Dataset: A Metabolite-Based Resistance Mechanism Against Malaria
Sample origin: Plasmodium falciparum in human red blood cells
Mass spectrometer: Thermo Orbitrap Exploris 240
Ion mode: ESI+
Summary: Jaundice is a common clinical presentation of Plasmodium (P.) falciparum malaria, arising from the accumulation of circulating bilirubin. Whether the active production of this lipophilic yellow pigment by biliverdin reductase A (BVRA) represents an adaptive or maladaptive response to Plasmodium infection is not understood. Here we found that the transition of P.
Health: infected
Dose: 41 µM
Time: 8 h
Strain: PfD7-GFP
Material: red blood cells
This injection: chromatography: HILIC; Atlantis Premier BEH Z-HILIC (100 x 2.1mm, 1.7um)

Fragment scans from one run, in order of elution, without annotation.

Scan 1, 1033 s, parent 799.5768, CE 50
517.8234:90 528.7449:100 771.8535:87

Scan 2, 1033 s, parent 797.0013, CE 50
419.5150:90 439.8630:88 501.4573:95 666.6852:100

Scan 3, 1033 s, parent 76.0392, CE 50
49.2885:35 57.5977:37 61.0248:39 76.0395:100

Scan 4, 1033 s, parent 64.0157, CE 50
54.1723:100

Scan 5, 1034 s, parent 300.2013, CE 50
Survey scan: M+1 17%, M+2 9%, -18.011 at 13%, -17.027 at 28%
52.0586:100 93.0792:92 138.9083:86 207.9749:84

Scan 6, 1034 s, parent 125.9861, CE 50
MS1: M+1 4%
84.9597:100 94.9890:70 108.0444:93

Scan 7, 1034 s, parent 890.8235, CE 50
450.6256:100 464.4435:100 504.3006:100

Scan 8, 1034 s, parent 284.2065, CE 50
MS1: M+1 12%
58.2169:87 94.3581:100 125.1714:89 246.2887:92

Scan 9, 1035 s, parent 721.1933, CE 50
84.0808:84 86.0965:85 110.0714:100 215.8336:68 337.7089:77

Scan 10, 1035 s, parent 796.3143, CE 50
83.9139:32 84.0809:80 110.0716:100 191.8415:34 716.1403:34

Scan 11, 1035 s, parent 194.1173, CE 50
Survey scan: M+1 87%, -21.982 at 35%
58.0651:25 107.0495:15 135.0440:100 141.8826:8 194.1173:77

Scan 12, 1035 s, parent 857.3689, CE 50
428.6015:61 725.9377:100

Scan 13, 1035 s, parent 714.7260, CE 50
484.2960:100

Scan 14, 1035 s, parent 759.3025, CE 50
500.5041:100

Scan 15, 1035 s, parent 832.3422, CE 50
110.0714:100 120.0814:69 129.1026:32 752.2083:27

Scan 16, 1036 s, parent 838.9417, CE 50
90.1824:98 110.0715:100 128.7675:84 228.4401:97

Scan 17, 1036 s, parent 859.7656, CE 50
99.1324:58 110.0715:100 229.9229:54 286.7484:52 325.1130:58 357.9866:52 416.9746:65 526.2708:67

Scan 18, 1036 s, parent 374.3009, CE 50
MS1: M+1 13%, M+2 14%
58.3106:81 73.8357:83 119.8168:100 127.0065:91 130.1302:80 291.5952:79

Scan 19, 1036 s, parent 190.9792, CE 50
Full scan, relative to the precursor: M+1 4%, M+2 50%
44.0181:47 59.7991:45 61.6731:50 105.9630:100 149.9824:48

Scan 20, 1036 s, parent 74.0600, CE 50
46.0651:100 74.0602:8

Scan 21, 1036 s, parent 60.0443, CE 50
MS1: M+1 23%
42.0339:2 43.0178:38 60.0444:100

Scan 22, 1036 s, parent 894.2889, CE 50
885.5040:100

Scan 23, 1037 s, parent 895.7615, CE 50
110.0708:100 120.0810:55 129.1024:25 293.5087:18 314.5454:15

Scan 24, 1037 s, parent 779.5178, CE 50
400.2266:88 404.2199:75 412.0502:85 423.0925:94 463.8659:97 468.1654:91 472.7840:79 483.0599:83 506.9771:75 540.4476:100 547.7237:86 592.2725:91 662.2484:100 692.5149:92 716.4802:91

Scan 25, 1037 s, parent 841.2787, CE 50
693.3721:100

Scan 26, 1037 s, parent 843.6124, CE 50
487.2974:100

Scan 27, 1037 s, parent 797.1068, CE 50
1157.5854:100 2726.9531:89

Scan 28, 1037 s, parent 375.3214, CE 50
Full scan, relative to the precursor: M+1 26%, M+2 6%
71.0443:85 74.5539:82 104.4705:87 108.4251:100 137.0528:81 146.7595:85 177.6422:83 252.3310:92 328.5837:81

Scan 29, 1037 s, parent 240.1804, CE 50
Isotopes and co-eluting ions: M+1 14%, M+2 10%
53.1124:59 60.4272:56 74.0328:51 78.4817:56 194.5633:61 195.3335:49 228.4274:100

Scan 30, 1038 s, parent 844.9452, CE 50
110.0712:100 120.0807:31 129.1022:22 136.0882:14

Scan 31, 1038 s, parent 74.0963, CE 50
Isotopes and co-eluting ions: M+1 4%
46.0651:10 74.0964:100

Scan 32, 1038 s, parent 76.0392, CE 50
41.8628:69 49.4946:64 59.3514:78 68.8492:71 76.0395:100

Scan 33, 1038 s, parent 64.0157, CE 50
47.9149:81 53.4437:79 56.7451:100 61.2216:80

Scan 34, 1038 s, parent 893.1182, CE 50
888.2373:100

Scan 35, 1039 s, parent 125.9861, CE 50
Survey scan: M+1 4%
53.9394:65 108.0448:100 115.5881:64

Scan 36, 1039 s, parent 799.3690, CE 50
567.6369:99 732.5676:100

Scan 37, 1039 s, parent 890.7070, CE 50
767.4493:100

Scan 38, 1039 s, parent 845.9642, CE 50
110.0712:100 120.0815:18 129.1022:26 289.9018:20

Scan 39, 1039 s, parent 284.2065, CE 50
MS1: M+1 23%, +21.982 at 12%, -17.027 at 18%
58.7541:82 94.5322:88 118.7778:81 265.6015:100

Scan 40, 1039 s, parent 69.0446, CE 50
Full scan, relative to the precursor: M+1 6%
45.5184:10 58.6896:10 62.7657:10 69.0447:100
